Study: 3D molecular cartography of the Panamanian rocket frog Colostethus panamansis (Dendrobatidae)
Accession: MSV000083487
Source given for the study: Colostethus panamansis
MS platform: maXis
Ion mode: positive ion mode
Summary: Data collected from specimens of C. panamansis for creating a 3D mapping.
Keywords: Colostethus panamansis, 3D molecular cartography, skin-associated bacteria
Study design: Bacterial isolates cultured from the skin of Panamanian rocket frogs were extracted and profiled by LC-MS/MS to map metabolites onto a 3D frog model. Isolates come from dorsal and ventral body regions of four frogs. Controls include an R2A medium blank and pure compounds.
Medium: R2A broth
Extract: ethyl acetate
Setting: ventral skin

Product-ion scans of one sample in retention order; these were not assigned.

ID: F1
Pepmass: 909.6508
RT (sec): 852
133.087 ... 1; 158.962 ... 1; 216.925 ... 1; 226.952 ... 4; 362.926 ... 2; 430.913 ... 2; 498.900 ... 1; 566.889 ... 1; 909.648 ... 100

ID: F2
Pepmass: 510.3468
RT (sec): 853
133.086 ... 1; 510.345 ... 100

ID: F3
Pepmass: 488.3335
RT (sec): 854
158.965 ... 1; 173.068 ... 1; 173.089 ... 1; 177.108 ... 1; 216.103 ... 1; 216.924 ... 2; 217.104 ... 1; 218.923 ... 1; 226.950 ... 2; 401.255 ... 1;
435.156 ... 1; 445.353 ... 1; 481.262 ... 1; 485.361 ... 1; 486.360 ... 2; 486.395 ... 1; 486.752 ... 1; 488.332 ... 100

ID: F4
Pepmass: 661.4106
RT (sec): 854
144.082 ... 3; 216.920 ... 4; 226.951 ... 10; 251.032 ... 3; 377.216 ... 3; 420.895 ... 3; 430.914 ... 3; 617.387 ... 14; 617.718 ... 19; 618.057 ... 5;
626.630 ... 4; 628.406 ... 3; 659.387 ... 5; 659.427 ... 3; 659.495 ... 3; 659.641 ... 6; 659.887 ... 3; 661.408 ... 100

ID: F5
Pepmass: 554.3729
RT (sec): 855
133.085 ... 3; 144.076 ... 2; 166.089 ... 3; 177.111 ... 3; 188.103 ... 2; 210.118 ... 2; 216.924 ... 3; 221.138 ... 2; 226.949 ... 2; 232.131 ... 2;
283.177 ... 2; 377.212 ... 2; 403.269 ... 1; 421.230 ... 1; 525.283 ... 2; 529.651 ... 2; 552.655 ... 1; 554.370 ... 100

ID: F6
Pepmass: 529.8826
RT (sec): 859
102.066 ... 11; 111.072 ... 19; 133.086 ... 100; 144.074 ... 18; 145.080 ... 11; 177.110 ... 34; 188.099 ... 15; 206.074 ... 11; 283.173 ... 17; 325.139 ... 13;
341.342 ... 14; 377.235 ... 24; 421.241 ... 46; 473.059 ... 11; 485.343 ... 11; 499.372 ... 13; 525.282 ... 27; 528.365 ... 12

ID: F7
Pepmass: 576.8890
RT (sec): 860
133.088 ... 10; 144.077 ... 3; 177.110 ... 4; 188.102 ... 3; 283.174 ... 2; 289.167 ... 2; 305.152 ... 2; 327.204 ... 2; 331.166 ... 2; 377.215 ... 4;
421.246 ... 2; 470.351 ... 2; 535.362 ... 2; 569.312 ... 2; 573.358 ... 3; 573.683 ... 3; 574.890 ... 2; 576.886 ... 100

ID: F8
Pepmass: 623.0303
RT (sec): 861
247.934 ... 6; 289.938 ... 6; 290.930 ... 6; 331.955 ... 13; 351.966 ... 9; 393.969 ... 22; 413.979 ... 13; 415.974 ... 13; 455.985 ... 20; 457.981 ... 6;
475.990 ... 19; 477.988 ... 31; 540.004 ... 92; 541.007 ... 15; 558.014 ... 36; 620.408 ... 39; 620.911 ... 17; 623.034 ... 100

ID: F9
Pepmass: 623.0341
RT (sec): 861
290.932 ... 7; 291.941 ... 7; 311.950 ... 7; 331.953 ... 13; 351.956 ... 9; 352.945 ... 7; 393.971 ... 24; 413.973 ... 9; 415.974 ... 12; 455.983 ... 24;
475.995 ... 18; 477.991 ... 45; 540.006 ... 83; 541.002 ... 11; 558.020 ... 41; 620.411 ... 30; 620.919 ... 22; 623.030 ... 100

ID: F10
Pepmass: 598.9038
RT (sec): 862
133.087 ... 16; 177.115 ... 9; 188.101 ... 6; 232.128 ... 5; 283.179 ... 5; 283.264 ... 7; 287.142 ... 6; 333.186 ... 10; 377.212 ... 13; 384.185 ... 5;
421.240 ... 7; 481.268 ... 4; 569.318 ... 8; 570.313 ... 4; 595.388 ... 6; 595.896 ... 8; 596.419 ... 5; 598.901 ... 100

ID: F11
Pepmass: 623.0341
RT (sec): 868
269.936 ... 6; 289.940 ... 6; 331.955 ... 12; 333.952 ... 6; 351.959 ... 11; 352.941 ... 5; 393.972 ... 20; 413.976 ... 17; 415.973 ... 13; 455.987 ... 20;
475.994 ... 23; 477.989 ... 37; 540.005 ... 90; 541.012 ... 8; 558.019 ... 24; 620.412 ... 5; 620.917 ... 5; 623.031 ... 100

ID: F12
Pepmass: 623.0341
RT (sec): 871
269.936 ... 5; 289.943 ... 10; 329.958 ... 8; 331.955 ... 12; 349.965 ... 5; 351.963 ... 7; 393.971 ... 16; 413.973 ... 15; 415.974 ... 13; 455.986 ... 19;
457.980 ... 7; 475.992 ... 22; 477.988 ... 45; 540.007 ... 84; 541.008 ... 10; 558.015 ... 34; 620.415 ... 7; 623.032 ... 100

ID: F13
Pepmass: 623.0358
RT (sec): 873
245.935 ... 4; 289.942 ... 6; 331.954 ... 11; 351.958 ... 9; 393.972 ... 24; 395.966 ... 4; 413.973 ... 9; 415.969 ... 17; 455.985 ... 15; 457.983 ... 8;
475.993 ... 23; 477.989 ... 35; 478.986 ... 4; 540.006 ... 84; 541.007 ... 12; 558.017 ... 23; 620.412 ... 4; 623.031 ... 100

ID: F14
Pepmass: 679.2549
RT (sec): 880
116.996 ... 8; 125.057 ... 7; 209.115 ... 11; 243.098 ... 11; 282.082 ... 7; 337.107 ... 39; 338.102 ... 24; 357.946 ... 7; 365.133 ... 100; 366.142 ... 45;
367.142 ... 7; 383.068 ... 7; 391.090 ... 11; 404.066 ... 8; 430.714 ... 7; 453.824 ... 8; 557.137 ... 9; 595.673 ... 8

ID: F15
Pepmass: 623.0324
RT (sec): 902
125.992 ... 4; 287.948 ... 5; 289.943 ... 5; 331.953 ... 14; 351.961 ... 6; 393.971 ... 16; 413.979 ... 11; 415.973 ... 15; 455.989 ... 15; 457.984 ... 6;
475.998 ... 22; 477.991 ... 30; 478.996 ... 4; 540.008 ... 82; 541.011 ... 9; 558.017 ... 28; 559.019 ... 5; 623.034 ... 100

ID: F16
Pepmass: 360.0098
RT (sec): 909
105.034 ... 34; 145.067 ... 9; 149.059 ... 20; 159.116 ... 7; 163.076 ... 100; 164.078 ... 18; 179.995 ... 6; 223.001 ... 7; 235.147 ... 6; 246.052 ... 8;
271.826 ... 7; 283.019 ... 8; 310.851 ... 6; 318.134 ... 8; 324.399 ... 6; 328.882 ... 6; 343.253 ... 7; 350.980 ... 9

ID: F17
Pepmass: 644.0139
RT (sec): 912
190.085 ... 6; 229.164 ... 8; 249.996 ... 7; 312.894 ... 6; 315.127 ... 8; 337.100 ... 16; 355.102 ... 9; 373.068 ... 6; 419.786 ... 9; 426.873 ... 6;
468.701 ... 7; 474.768 ... 7; 492.749 ... 7; 497.880 ... 9; 512.110 ... 7; 597.345 ... 8; 602.025 ... 11; 644.011 ... 100

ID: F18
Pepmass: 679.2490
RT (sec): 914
118.971 ... 6; 265.019 ... 6; 326.876 ... 9; 337.105 ... 39; 338.102 ... 7; 360.050 ... 6; 363.922 ... 6; 365.135 ... 100; 366.136 ... 17; 420.741 ... 6;
421.906 ... 7; 455.844 ... 8; 477.989 ... 7; 485.669 ... 6; 488.907 ... 6; 550.722 ... 7; 622.023 ... 15; 636.421 ... 6

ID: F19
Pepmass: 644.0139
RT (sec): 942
172.085 ... 7; 189.966 ... 6; 212.921 ... 7; 216.916 ... 9; 272.972 ... 8; 283.968 ... 6; 373.967 ... 6; 381.125 ... 8; 424.007 ... 7; 555.707 ... 8;
567.642 ... 9; 570.981 ... 7; 579.952 ... 6; 588.633 ... 6; 588.789 ... 7; 602.046 ... 15; 640.005 ... 6; 644.012 ... 100

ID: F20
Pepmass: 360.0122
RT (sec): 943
105.034 ... 43; 106.042 ... 6; 145.064 ... 5; 163.075 ... 100; 164.080 ... 11; 165.079 ... 8; 199.906 ... 5; 247.911 ... 5; 276.976 ... 5; 279.980 ... 8;
290.899 ... 5; 297.997 ... 5; 300.970 ... 8; 301.168 ... 5; 325.179 ... 6; 328.010 ... 6; 342.343 ... 5; 357.244 ... 5

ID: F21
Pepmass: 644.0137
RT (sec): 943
178.986 ... 6; 271.943 ... 11; 312.033 ... 6; 365.133 ... 7; 406.975 ... 7; 423.779 ... 5; 472.796 ... 6; 484.006 ... 7; 484.825 ... 6; 517.875 ... 6;
536.167 ... 6; 538.001 ... 5; 556.673 ... 6; 565.001 ... 7; 602.025 ... 7; 616.727 ... 8; 622.045 ... 9; 644.010 ... 100

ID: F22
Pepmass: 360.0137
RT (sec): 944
105.036 ... 29; 106.038 ... 7; 149.061 ... 10; 155.069 ... 5; 163.074 ... 100; 164.078 ... 8; 268.875 ... 4; 273.840 ... 7; 277.994 ... 4; 281.120 ... 4;
297.993 ... 5; 307.890 ... 5; 307.997 ... 6; 320.995 ... 5; 327.854 ... 6; 332.943 ... 6; 333.900 ... 4; 358.163 ... 5

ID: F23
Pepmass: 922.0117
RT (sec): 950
301.135 ... 7; 302.167 ... 8; 341.839 ... 8; 479.013 ... 6; 508.929 ... 7; 524.411 ... 9; 530.086 ... 7; 622.032 ... 8; 622.105 ... 9; 645.007 ... 9;
729.524 ... 6; 734.616 ... 6; 753.174 ... 6; 786.204 ... 6; 828.680 ... 6; 922.014 ... 100

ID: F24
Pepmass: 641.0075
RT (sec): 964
124.072 ... 33; 362.823 ... 35; 422.719 ... 37; 438.000 ... 33; 442.237 ... 40; 452.899 ... 36; 464.768 ... 34; 492.938 ... 32; 511.794 ... 72; 546.219 ... 46;
567.298 ... 34; 595.740 ... 37; 602.029 ... 100

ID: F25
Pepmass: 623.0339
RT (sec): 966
125.993 ... 5; 287.946 ... 5; 289.942 ... 9; 331.954 ... 14; 351.962 ... 9; 353.957 ... 5; 373.965 ... 4; 393.971 ... 23; 413.977 ... 16; 415.972 ... 14;
455.989 ... 20; 457.985 ... 5; 475.994 ... 18; 477.990 ... 37; 540.006 ... 93; 541.010 ... 10; 558.017 ... 29; 623.031 ... 100

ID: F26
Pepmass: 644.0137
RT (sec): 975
149.062 ... 19; 331.968 ... 5; 365.142 ... 5; 380.898 ... 6; 381.813 ... 5; 381.934 ... 5; 413.734 ... 6; 423.910 ... 6; 433.057 ... 5; 534.843 ... 7;
561.998 ... 6; 575.391 ... 6; 582.013 ... 10; 591.720 ... 5; 602.015 ... 6; 622.696 ... 5; 641.043 ... 7; 644.017 ... 100

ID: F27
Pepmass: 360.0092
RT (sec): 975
104.989 ... 12; 105.034 ... 100; 149.059 ... 13; 162.060 ... 8; 163.074 ... 89; 164.081 ... 18; 225.927 ... 6; 270.886 ... 6; 272.023 ... 7; 283.926 ... 6;
298.835 ... 6; 298.871 ... 7; 299.935 ... 7; 321.917 ... 6; 327.183 ... 7; 331.944 ... 7; 338.009 ... 6; 349.220 ... 7

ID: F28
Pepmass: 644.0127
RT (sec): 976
149.059 ... 15; 164.916 ... 5; 376.813 ... 5; 401.803 ... 5; 415.961 ... 4; 436.887 ... 5; 440.116 ... 5; 440.903 ... 5; 521.723 ... 5; 602.034 ... 14;
640.030 ... 5; 644.015 ... 100

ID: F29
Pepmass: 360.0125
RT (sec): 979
104.996 ... 5; 105.035 ... 61; 106.036 ... 7; 120.978 ... 8; 144.889 ... 5; 149.056 ... 9; 163.076 ... 100; 164.079 ... 22; 235.023 ... 5; 289.862 ... 4;
298.983 ... 6; 301.040 ... 4; 308.863 ... 6; 309.890 ... 5; 325.199 ... 7; 326.845 ... 5; 332.223 ... 5; 342.860 ... 5

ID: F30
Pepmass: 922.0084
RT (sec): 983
281.910 ... 6; 340.970 ... 5; 539.704 ... 5; 607.655 ... 5; 622.029 ... 10; 624.044 ... 4; 646.534 ... 5; 663.722 ... 5; 671.611 ... 5; 729.599 ... 4;
787.643 ... 5; 793.643 ... 5; 922.014 ... 100

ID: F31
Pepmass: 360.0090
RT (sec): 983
105.033 ... 63; 106.038 ... 7; 163.075 ... 100; 163.113 ... 5; 163.179 ... 10; 164.080 ... 12; 290.968 ... 5; 297.904 ... 5; 305.295 ... 6; 308.999 ... 6;
319.079 ... 5; 323.149 ... 6; 332.023 ... 7; 334.952 ... 6; 339.938 ... 7

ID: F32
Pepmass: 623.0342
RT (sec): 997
269.936 ... 5; 289.944 ... 7; 331.954 ... 10; 351.960 ... 9; 353.954 ... 6; 393.970 ... 20; 395.966 ... 5; 413.976 ... 15; 415.973 ... 16; 455.987 ... 18;
457.983 ... 6; 475.995 ... 20; 477.989 ... 37; 478.991 ... 6; 540.006 ... 97; 541.009 ... 11; 558.017 ... 28; 623.031 ... 100

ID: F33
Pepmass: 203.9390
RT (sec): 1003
124.137 ... 7; 128.109 ... 7; 148.937 ... 10; 150.908 ... 5; 163.068 ... 5; 165.954 ... 6; 166.948 ... 8; 168.922 ... 9; 184.956 ... 10; 185.052 ... 7;
185.928 ... 11; 186.935 ... 18; 201.919 ... 5; 203.939 ... 100

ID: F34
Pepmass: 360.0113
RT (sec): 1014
105.033 ... 94; 149.060 ... 7; 151.085 ... 7; 163.074 ... 100; 163.117 ... 8; 164.076 ... 14; 176.989 ... 8; 191.037 ... 6; 201.009 ... 5; 256.844 ... 7;
295.156 ... 5; 301.143 ... 6; 306.994 ... 7; 331.215 ... 8; 353.237 ... 7

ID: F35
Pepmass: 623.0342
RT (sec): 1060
289.943 ... 8; 290.932 ... 4; 329.960 ... 4; 331.955 ... 7; 351.961 ... 7; 373.961 ... 4; 393.970 ... 22; 413.977 ... 14; 415.972 ... 12; 455.988 ... 17;
457.983 ... 4; 475.993 ... 22; 477.989 ... 35; 540.006 ... 89; 541.008 ... 10; 558.016 ... 31; 559.017 ... 5; 623.031 ... 100

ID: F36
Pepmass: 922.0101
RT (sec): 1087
162.073 ... 4; 198.052 ... 5; 225.114 ... 5; 285.159 ... 5; 297.149 ... 6; 339.074 ... 5; 339.943 ... 5; 366.143 ... 7; 493.100 ... 5; 497.801 ... 5;
581.145 ... 5; 585.448 ... 4; 593.756 ... 5; 603.854 ... 9; 622.034 ... 15; 708.952 ... 5; 761.342 ... 6; 922.005 ... 100

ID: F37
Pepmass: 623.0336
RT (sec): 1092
287.945 ... 5; 289.943 ... 7; 290.927 ... 6; 291.938 ... 4; 331.953 ... 11; 351.960 ... 11; 353.955 ... 5; 393.970 ... 22; 395.963 ... 4; 413.978 ... 15;
415.971 ... 12; 455.986 ... 22; 475.993 ... 19; 477.989 ... 33; 540.005 ... 92; 541.008 ... 11; 558.017 ... 30; 623.032 ... 100

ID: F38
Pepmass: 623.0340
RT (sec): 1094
287.948 ... 5; 289.941 ... 6; 290.929 ... 5; 331.955 ... 10; 333.949 ... 4; 351.961 ... 9; 353.954 ... 5; 393.971 ... 18; 413.977 ... 11; 415.973 ... 13;
455.988 ... 20; 457.984 ... 5; 475.994 ... 21; 477.990 ... 33; 540.006 ... 86; 541.010 ... 12; 558.016 ... 33; 623.032 ... 100

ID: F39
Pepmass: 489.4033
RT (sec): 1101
109.106 ... 6; 118.068 ... 5; 140.067 ... 5; 146.046 ... 5; 161.997 ... 5; 233.081 ... 4; 245.172 ... 4; 252.015 ... 4; 271.151 ... 5; 324.931 ... 5;
327.013 ... 4; 444.352 ... 100; 445.350 ... 33; 446.348 ... 15; 450.343 ... 5; 481.245 ... 5; 489.410 ... 39

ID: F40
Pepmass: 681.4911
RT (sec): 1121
131.066 ... 8; 133.088 ... 22; 154.963 ... 6; 163.044 ... 7; 177.110 ... 10; 183.057 ... 12; 219.125 ... 6; 221.113 ... 10; 298.858 ... 7; 337.103 ... 41;
337.771 ... 7; 338.115 ... 8; 339.135 ... 6; 365.137 ... 100; 366.135 ... 30; 367.169 ... 9; 453.115 ... 6; 679.436 ... 9

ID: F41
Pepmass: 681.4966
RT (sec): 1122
133.085 ... 17; 186.120 ... 9; 210.119 ... 9; 215.055 ... 8; 239.148 ... 11; 274.176 ... 8; 283.256 ... 10; 337.103 ... 82; 338.111 ... 23; 339.111 ... 10;
341.349 ... 15; 365.137 ... 100; 366.135 ... 20; 367.183 ... 9; 475.119 ... 9; 478.156 ... 9; 667.426 ... 11; 681.489 ... 10

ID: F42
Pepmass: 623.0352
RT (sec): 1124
269.938 ... 5; 287.948 ... 6; 289.945 ... 10; 331.953 ... 11; 351.959 ... 8; 393.970 ... 18; 395.967 ... 4; 413.977 ... 14; 415.973 ... 15; 455.989 ... 11;
457.982 ... 5; 475.994 ... 25; 477.989 ... 36; 478.992 ... 5; 540.006 ... 100; 541.008 ... 12; 558.017 ... 29; 623.033 ... 96

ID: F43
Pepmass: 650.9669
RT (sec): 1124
133.087 ... 7; 184.073 ... 12; 337.105 ... 100; 338.108 ... 13; 339.109 ... 4

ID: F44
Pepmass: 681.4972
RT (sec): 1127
99.126 ... 11; 131.069 ... 20; 133.086 ... 31; 175.098 ... 18; 177.112 ... 41; 178.114 ... 18; 188.105 ... 20; 199.126 ... 16; 221.136 ... 16; 283.173 ... 13;
309.191 ... 20; 337.104 ... 54; 338.107 ... 12; 353.213 ... 13; 365.138 ... 100; 366.131 ... 19; 385.367 ... 12; 672.996 ... 11

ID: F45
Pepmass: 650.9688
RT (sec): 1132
133.083 ... 6; 137.060 ... 4; 155.094 ... 6; 177.110 ... 12; 199.118 ... 6; 249.200 ... 4; 306.165 ... 5; 323.304 ... 5; 337.104 ... 100; 338.106 ... 16;
363.184 ... 5; 365.131 ... 15; 423.121 ... 4; 457.316 ... 4; 469.205 ... 5; 538.299 ... 5

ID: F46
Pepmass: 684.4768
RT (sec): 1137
97.101 ... 15; 117.090 ... 26; 124.080 ... 15; 133.088 ... 59; 144.080 ... 15; 155.102 ... 26; 166.091 ... 24; 175.101 ... 20; 177.112 ... 100; 188.103 ... 17;
210.117 ... 16; 221.136 ... 41; 327.200 ... 12; 337.098 ... 15; 341.336 ... 15; 421.233 ... 16; 682.006 ... 19; 682.263 ... 14

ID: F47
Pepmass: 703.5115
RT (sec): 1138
117.092 ... 21; 133.086 ... 100; 141.162 ... 10; 146.096 ... 11; 166.093 ... 14; 177.111 ... 93; 178.113 ... 10; 210.111 ... 16; 221.139 ... 29; 283.174 ... 22;
284.176 ... 9; 333.184 ... 13; 341.343 ... 23; 375.202 ... 10; 377.210 ... 26; 385.367 ... 16; 695.496 ... 12; 703.508 ... 12

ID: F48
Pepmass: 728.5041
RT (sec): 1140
117.090 ... 22; 131.072 ... 23; 133.087 ... 100; 166.093 ... 25; 175.094 ... 28; 177.112 ... 96; 188.102 ... 47; 210.116 ... 19; 221.138 ... 44; 262.253 ... 58;
265.167 ... 18; 283.174 ... 30; 385.363 ... 18; 528.509 ... 19; 546.521 ... 30; 547.532 ... 27; 709.584 ... 21; 719.493 ... 17

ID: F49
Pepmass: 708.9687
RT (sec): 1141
133.086 ... 21; 144.077 ... 18; 166.094 ... 15; 177.112 ... 33; 188.105 ... 33; 210.116 ... 14; 283.180 ... 11; 289.167 ... 9; 333.187 ... 9; 365.142 ... 16;
366.138 ... 10; 377.227 ... 11; 528.424 ... 19; 546.438 ... 10; 705.992 ... 17; 706.496 ... 22; 706.984 ... 10; 708.965 ... 100

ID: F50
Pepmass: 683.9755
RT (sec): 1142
117.092 ... 26; 127.152 ... 14; 133.087 ... 100; 166.091 ... 23; 177.114 ... 69; 188.106 ... 20; 199.122 ... 15; 221.135 ... 28; 232.128 ... 17; 283.175 ... 20;
297.320 ... 14; 337.127 ... 16; 338.102 ... 16; 365.138 ... 18; 377.215 ... 23; 385.373 ... 14; 681.276 ... 55; 682.280 ... 37

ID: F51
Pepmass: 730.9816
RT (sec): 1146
131.072 ... 8; 133.089 ... 28; 144.077 ... 11; 166.092 ... 22; 175.101 ... 10; 177.114 ... 47; 188.102 ... 7; 210.117 ... 11; 221.138 ... 14; 254.140 ... 13;
262.253 ... 8; 263.263 ... 8; 283.174 ... 8; 333.189 ... 9; 375.203 ... 10; 728.000 ... 16; 728.500 ... 18; 730.982 ... 100

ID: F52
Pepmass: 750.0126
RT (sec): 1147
131.069 ... 15; 133.086 ... 84; 144.078 ... 21; 166.090 ... 34; 177.112 ... 100; 188.104 ... 44; 199.122 ... 14; 221.140 ... 33; 232.127 ... 16; 253.287 ... 13;
265.163 ... 19; 283.175 ... 15; 327.201 ... 19; 341.346 ... 25; 377.206 ... 14; 385.369 ... 14; 741.497 ... 13; 750.012 ... 26

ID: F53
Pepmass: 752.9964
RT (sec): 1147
133.086 ... 20; 134.091 ... 5; 144.077 ... 14; 166.094 ... 17; 177.113 ... 23; 188.104 ... 12; 221.142 ... 5; 232.130 ... 15; 283.178 ... 10; 333.184 ... 7;
341.344 ... 6; 377.211 ... 5; 380.279 ... 5; 750.003 ... 11; 750.511 ... 16; 750.581 ... 5; 751.030 ... 6; 752.992 ... 100

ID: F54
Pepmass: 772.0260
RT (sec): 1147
117.094 ... 21; 133.087 ... 72; 144.077 ... 17; 164.107 ... 25; 177.111 ... 100; 178.114 ... 21; 188.103 ... 18; 210.120 ... 14; 221.143 ... 22; 232.128 ... 27;
254.144 ... 24; 283.175 ... 18; 333.185 ... 15; 343.300 ... 14; 377.209 ... 19; 761.040 ... 22; 769.556 ... 21; 772.023 ... 37

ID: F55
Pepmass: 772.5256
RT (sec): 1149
111.119 ... 14; 133.085 ... 99; 166.090 ... 35; 177.113 ... 100; 188.103 ... 24; 210.121 ... 20; 221.140 ... 30; 254.142 ... 15; 283.178 ... 23; 287.147 ... 17;
291.216 ... 13; 309.183 ... 18; 314.241 ... 23; 327.203 ... 15; 337.107 ... 18; 761.536 ... 15; 770.051 ... 15; 772.525 ... 22

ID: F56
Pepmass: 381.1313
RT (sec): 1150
145.062 ... 3; 147.122 ... 3; 178.087 ... 4; 178.123 ... 3; 180.103 ... 5; 197.123 ... 3; 225.160 ... 3; 234.122 ... 7; 236.136 ... 5; 261.171 ... 3;
279.169 ... 5; 291.173 ... 10; 292.182 ... 4; 293.150 ... 3; 306.219 ... 3; 336.232 ... 14; 379.226 ... 3; 381.135 ... 100

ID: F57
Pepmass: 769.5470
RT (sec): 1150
117.091 ... 17; 124.081 ... 15; 133.085 ... 96; 166.089 ... 14; 175.095 ... 14; 177.111 ... 100; 199.123 ... 16; 221.140 ... 25; 239.146 ... 12; 243.151 ... 17;
253.287 ... 12; 265.164 ... 19; 283.174 ... 22; 297.305 ... 13; 327.200 ... 14; 341.336 ... 34; 421.232 ... 13; 769.545 ... 26

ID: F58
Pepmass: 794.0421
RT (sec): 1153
117.093 ... 20; 133.086 ... 63; 155.100 ... 14; 166.090 ... 37; 169.192 ... 16; 177.112 ... 100; 188.104 ... 39; 199.127 ... 19; 219.121 ... 14; 221.135 ... 33;
265.162 ... 16; 283.179 ... 20; 327.201 ... 29; 336.253 ... 14; 341.342 ... 18; 385.369 ... 18; 791.561 ... 42; 794.052 ... 43

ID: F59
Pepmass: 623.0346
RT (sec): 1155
269.936 ... 6; 289.943 ... 8; 290.925 ... 9; 291.942 ... 6; 331.948 ... 15; 351.960 ... 8; 353.957 ... 7; 393.972 ... 23; 413.974 ... 18; 415.976 ... 15;
455.991 ... 17; 457.983 ... 7; 475.992 ... 23; 477.989 ... 35; 540.005 ... 91; 541.012 ... 13; 558.018 ... 32; 623.033 ... 100

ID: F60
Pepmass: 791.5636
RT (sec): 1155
102.065 ... 11; 117.091 ... 9; 133.086 ... 100; 146.093 ... 13; 166.088 ... 11; 175.099 ... 15; 177.111 ... 71; 188.105 ... 14; 210.118 ... 12; 221.135 ... 30;
265.165 ... 10; 283.173 ... 18; 309.190 ... 10; 327.202 ... 11; 341.337 ... 14; 380.287 ... 9; 385.363 ... 11; 791.567 ... 25

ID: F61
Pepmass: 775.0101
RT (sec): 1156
133.088 ... 22; 166.090 ... 11; 175.095 ... 7; 177.112 ... 20; 188.105 ... 12; 210.123 ... 8; 221.138 ... 7; 232.129 ... 9; 254.143 ... 8; 283.175 ... 9;
333.186 ... 8; 341.348 ... 9; 571.413 ... 8; 596.519 ... 11; 764.014 ... 8; 772.014 ... 10; 772.526 ... 22; 775.003 ... 100

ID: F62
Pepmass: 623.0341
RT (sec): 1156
289.944 ... 9; 291.941 ... 6; 311.948 ... 6; 329.955 ... 6; 331.952 ... 10; 353.954 ... 7; 393.971 ... 15; 413.973 ... 18; 415.974 ... 12; 455.987 ... 20;
475.993 ... 21; 477.990 ... 35; 478.990 ... 6; 540.007 ... 100; 541.008 ... 11; 558.016 ... 31; 559.018 ... 6; 623.032 ... 100

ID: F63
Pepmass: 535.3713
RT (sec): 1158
102.069 ... 18; 133.087 ... 100; 175.101 ... 11; 177.112 ... 45; 188.103 ... 18; 195.120 ... 9; 221.143 ... 18; 232.126 ... 11; 282.281 ... 18; 283.027 ... 10;
283.178 ... 14; 333.190 ... 13; 353.210 ... 10; 377.216 ... 17; 378.218 ... 10; 419.221 ... 13; 421.233 ... 19; 525.283 ... 17

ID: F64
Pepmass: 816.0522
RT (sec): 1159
131.070 ... 12; 133.086 ... 100; 144.076 ... 19; 155.103 ... 17; 166.087 ... 38; 177.110 ... 74; 188.102 ... 10; 199.125 ... 16; 210.111 ... 17; 221.139 ... 23;
223.153 ... 10; 232.132 ... 12; 265.168 ... 11; 283.173 ... 10; 385.363 ... 11; 421.227 ... 16; 813.571 ... 21; 816.044 ... 40

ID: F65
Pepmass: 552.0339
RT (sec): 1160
117.092 ... 26; 133.087 ... 100; 144.078 ... 30; 166.088 ... 37; 175.097 ... 23; 177.111 ... 79; 188.104 ... 22; 210.119 ... 33; 221.134 ... 23; 283.175 ... 29;
289.167 ... 21; 327.201 ... 20; 333.188 ... 25; 377.212 ... 34; 419.229 ... 27; 421.236 ... 34; 463.250 ... 20; 525.288 ... 32

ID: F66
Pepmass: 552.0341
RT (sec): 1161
117.094 ... 25; 133.084 ... 78; 144.076 ... 74; 166.094 ... 59; 177.113 ... 100; 188.105 ... 28; 210.120 ... 31; 221.138 ... 29; 229.047 ... 33; 232.131 ... 28;
282.285 ... 25; 333.185 ... 41; 377.218 ... 49; 378.218 ... 28; 421.245 ... 61; 437.241 ... 29; 525.293 ... 24; 529.375 ... 26

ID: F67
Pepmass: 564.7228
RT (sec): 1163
111.073 ... 13; 133.085 ... 71; 161.135 ... 15; 166.091 ... 19; 177.111 ... 100; 188.098 ... 19; 210.121 ... 21; 221.136 ... 36; 232.127 ... 16; 281.293 ... 15;
282.277 ... 50; 283.173 ... 33; 299.300 ... 13; 310.308 ... 47; 333.190 ... 16; 369.352 ... 37; 377.210 ... 21; 421.238 ... 17

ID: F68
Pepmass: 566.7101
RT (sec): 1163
133.087 ... 72; 144.077 ... 43; 166.088 ... 29; 175.096 ... 27; 177.113 ... 100; 178.116 ... 33; 188.099 ... 30; 221.136 ... 30; 282.277 ... 73; 283.176 ... 38;
299.302 ... 28; 310.311 ... 62; 327.336 ... 45; 333.186 ... 45; 369.349 ... 36; 370.355 ... 28; 421.234 ... 39; 481.260 ... 26

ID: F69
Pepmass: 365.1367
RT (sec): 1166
105.036 ... 6; 191.149 ... 6; 198.047 ... 6; 202.016 ... 5; 219.139 ... 7; 229.037 ... 5; 243.102 ... 5; 247.105 ... 6; 249.149 ... 6; 285.137 ... 6;
291.191 ... 5; 306.129 ... 7; 308.202 ... 5; 321.244 ... 6; 329.257 ... 7; 365.133 ... 100

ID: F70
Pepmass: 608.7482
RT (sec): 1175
133.087 ... 100; 144.074 ... 34; 166.091 ... 40; 177.112 ... 60; 188.101 ... 31; 199.118 ... 14; 210.114 ... 14; 221.141 ... 30; 232.127 ... 23; 239.144 ... 13;
283.173 ... 42; 333.195 ... 20; 377.216 ... 15; 378.227 ... 13; 393.206 ... 15; 421.243 ... 23; 463.246 ... 15; 606.377 ... 15

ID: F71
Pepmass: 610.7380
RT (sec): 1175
102.067 ... 25; 124.083 ... 25; 133.086 ... 100; 134.091 ... 29; 144.075 ... 32; 166.093 ... 31; 177.111 ... 80; 188.104 ... 77; 210.113 ... 20; 221.138 ... 34;
232.127 ... 23; 265.162 ... 20; 283.175 ... 65; 327.201 ... 20; 333.188 ... 27; 377.210 ... 47; 421.244 ... 40; 569.306 ... 32

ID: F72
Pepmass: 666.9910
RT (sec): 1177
115.112 ... 32; 117.094 ... 20; 149.133 ... 13; 157.122 ... 11; 159.141 ... 14; 173.155 ... 100; 177.110 ... 15; 185.135 ... 22; 231.201 ... 25; 233.178 ... 31;
291.213 ... 12; 329.256 ... 13; 337.107 ... 12; 351.206 ... 12; 545.368 ... 12; 628.085 ... 12; 665.324 ... 13; 665.460 ... 16

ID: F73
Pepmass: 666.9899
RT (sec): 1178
95.041 ... 16; 115.112 ... 48; 117.093 ... 22; 173.153 ... 100; 174.156 ... 17; 175.130 ... 26; 185.135 ... 27; 231.196 ... 73; 232.194 ... 17; 233.177 ... 38;
289.239 ... 31; 311.295 ... 17; 329.256 ... 18; 389.254 ... 14; 427.306 ... 24; 429.278 ... 39; 445.320 ... 16; 665.307 ... 16

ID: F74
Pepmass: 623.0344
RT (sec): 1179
133.084 ... 21; 177.110 ... 16; 289.943 ... 13; 331.955 ... 11; 333.185 ... 7; 351.961 ... 9; 393.971 ... 16; 411.987 ... 8; 413.979 ... 18; 415.972 ... 16;
455.991 ... 11; 475.991 ... 18; 477.993 ... 26; 540.003 ... 88; 541.005 ... 14; 558.021 ... 28; 559.018 ... 7; 623.034 ... 100
